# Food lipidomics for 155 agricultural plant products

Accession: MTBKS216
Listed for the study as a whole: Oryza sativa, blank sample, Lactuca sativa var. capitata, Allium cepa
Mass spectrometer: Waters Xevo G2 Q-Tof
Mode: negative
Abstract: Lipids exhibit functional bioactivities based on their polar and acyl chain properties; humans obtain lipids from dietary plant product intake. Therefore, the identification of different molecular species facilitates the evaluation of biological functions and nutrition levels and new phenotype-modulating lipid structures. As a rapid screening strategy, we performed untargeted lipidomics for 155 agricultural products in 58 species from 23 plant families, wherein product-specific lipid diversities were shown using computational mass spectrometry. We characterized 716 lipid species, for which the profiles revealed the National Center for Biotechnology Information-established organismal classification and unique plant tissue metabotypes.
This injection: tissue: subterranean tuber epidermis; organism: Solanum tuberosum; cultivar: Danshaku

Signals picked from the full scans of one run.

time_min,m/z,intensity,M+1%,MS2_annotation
3.87,949.571,1.2e3,-,
3.87,961.601,7.6e2,-,
3.87,707.453,5.9e2,-,
3.88,445.335,1.2e4,-,
3.88,976.583,1.2e3,75,
3.90,985.610,1.2e4,57,
3.90,939.604,1.4e3,65,
3.92,1002.602,1.7e3,40,
3.92,975.587,1.1e3,-,
3.92,761.555,5.9e2,-,
3.93,835.531,1.1e3,-,
3.93,587.431,7.6e2,-,
3.93,693.454,7.5e2,-,
3.94,817.527,8.0e2,-,
3.96,800.543,1.9e4,49,PC 34:3; C42H78NO8P [M+HCOO]-
3.96,721.503,4.2e3,35,
3.98,712.493,2.0e4,43,PE 34:3; C39H72NO8P [M-H]-
3.98,821.542,1.4e4,30,
3.98,838.528,2.3e3,38,
3.98,1468.031,5.8e2,-,
4.00,826.560,1.5e4,50,
4.00,383.354,1.7e3,17,
4.00,813.512,8.6e2,-,
4.00,1494.047,6.6e2,-,
4.03,738.509,2.8e4,44,PE 36:4; C41H74NO8P [M-H]-
4.03,861.552,7.6e3,37,C45H83O13P [M-H]-
4.06,963.615,1.2e3,-,
4.08,961.615,6.2e3,-,
4.10,459.350,2.0e3,31,
4.11,485.364,9.7e2,-,
4.11,843.562,7.7e2,-,
4.13,693.453,1.5e3,-,
4.13,100.933,1.0e3,-,
4.13,987.629,9.1e2,78,
4.13,787.553,8.4e2,-,
4.13,817.537,6.4e2,60,
4.14,773.538,7.0e2,-,
4.14,180.841,6.7e2,-,
4.14,726.514,7.2e2,-,
4.15,797.547,7.3e2,-,
4.19,802.562,2.2e4,45,PC 34:2; C42H80NO8P [M+HCOO]-
4.21,714.510,3.4e4,43,PE 34:2; C39H74NO8P [M-H]-
4.21,823.559,8.4e3,51,
4.21,813.530,1.5e3,-,
4.21,840.553,1.5e3,57,
4.21,1430.027,9.7e2,75,
4.21,1494.069,8.5e2,-,
4.21,1151.699,6.1e2,-,
4.23,987.628,2.9e3,-,
4.23,1472.063,1.6e3,78,
4.23,742.544,8.4e2,-,
4.24,804.566,3.3e3,23,
4.30,693.451,2.0e3,51,
4.30,792.527,8.4e2,-,
4.30,144.877,6.5e2,-,
4.31,473.366,3.2e3,32,
4.31,812.540,1.9e3,46,
4.31,749.531,9.5e2,-,
4.32,819.551,1.2e3,-,
4.32,669.452,8.0e2,-,
4.33,696.465,7.6e2,-,
4.34,671.458,1.0e3,-,
4.34,176.846,7.0e2,-,
4.34,830.592,6.0e2,48,
4.37,740.527,7.4e3,54,PE 36:3; C41H76NO8P [M-H]-
4.37,845.577,6.6e2,-,
4.39,828.577,5.7e3,56,
4.40,728.525,1.2e3,47,
4.41,799.555,1.8e3,75,
4.41,816.569,1.3e3,49,
4.41,144.882,7.0e2,-,
4.42,180.841,7.6e2,-,
4.42,411.384,7.1e2,-,
4.42,672.484,5.9e2,-,
4.42,694.455,5.8e2,-,
4.43,990.648,3.5e3,-,
4.43,992.654,5.9e2,-,
4.43,601.487,7.9e2,-,
4.43,714.509,6.0e2,-,
4.44,979.612,1.4e3,50,
4.44,989.643,7.0e3,-,
4.44,991.644,1.8e3,-,
4.45,1006.636,2.0e3,43,
4.46,591.467,8.4e2,44,
4.47,158.975,7.8e2,-,
4.47,109.041,5.8e2,-,
4.47,825.578,5.7e2,-,
4.47,669.453,9.5e2,52,
4.47,825.566,6.2e2,-,
4.49,716.527,1.4e3,-,
4.49,804.572,1.2e3,-,
4.50,826.562,8.9e2,-,
4.51,695.467,2.0e3,49,
4.51,804.578,1.1e3,-,
4.52,672.462,7.4e2,-,
4.54,487.380,3.0e4,34,
4.54,814.563,4.6e3,44,
4.55,694.446,6.1e2,-,
4.57,899.587,6.5e2,-,
4.61,742.541,1.3e4,44,
